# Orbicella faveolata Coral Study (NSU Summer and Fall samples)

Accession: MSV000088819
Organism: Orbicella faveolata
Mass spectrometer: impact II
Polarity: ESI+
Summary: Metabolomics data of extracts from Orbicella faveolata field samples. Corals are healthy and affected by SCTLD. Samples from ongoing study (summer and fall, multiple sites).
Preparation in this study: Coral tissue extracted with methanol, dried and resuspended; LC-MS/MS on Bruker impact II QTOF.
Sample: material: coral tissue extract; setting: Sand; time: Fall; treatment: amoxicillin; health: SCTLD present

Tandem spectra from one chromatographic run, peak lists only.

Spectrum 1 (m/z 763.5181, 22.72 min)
mz: [761.607, 184.073, 125.000, 101.071]
ab: [4, 100, 4, 59]

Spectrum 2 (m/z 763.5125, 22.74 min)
mz: [761.604, 184.073, 104.107, 101.071]
ab: [4, 100, 4, 53]

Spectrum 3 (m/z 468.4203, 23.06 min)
mz: [468.421, 121.101, 107.086, 97.101, 83.085]
ab: [100, 2, 3, 15, 13]

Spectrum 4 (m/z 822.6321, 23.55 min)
mz: [822.637, 820.621, 184.073, 86.096]
ab: [11, 10, 100, 3]

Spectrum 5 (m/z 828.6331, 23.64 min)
mz: [828.636, 826.600, 184.073, 132.102, 104.107]
ab: [100, 3, 34, 25, 77]

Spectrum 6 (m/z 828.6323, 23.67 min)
mz: [828.637, 826.596, 184.074, 132.102, 104.107]
ab: [100, 4, 49, 23, 69]

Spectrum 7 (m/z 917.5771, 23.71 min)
mz: [917.581, 885.553, 639.283, 607.257, 579.262, 565.248, 552.275, 547.238, 521.257, 503.245, 184.074]
ab: [100, 8, 20, 17, 24, 12, 10, 3, 5, 8, 4]

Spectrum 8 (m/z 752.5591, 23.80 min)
mz: [752.561, 611.541, 392.293, 361.275, 307.300, 294.316, 203.180, 184.074, 168.078, 143.086, 133.101, 129.055, 119.085, 105.070, 95.085, 81.070]
ab: [53, 13, 30, 62, 7, 10, 8, 100, 17, 3, 7, 7, 12, 8, 12, 10]

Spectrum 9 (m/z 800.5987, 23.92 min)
mz: [800.601, 797.624, 184.073, 104.107, 86.096]
ab: [12, 12, 100, 10, 4]

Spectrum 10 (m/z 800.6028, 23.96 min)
mz: [800.602, 797.621, 184.073, 104.107, 86.096]
ab: [17, 13, 100, 12, 5]
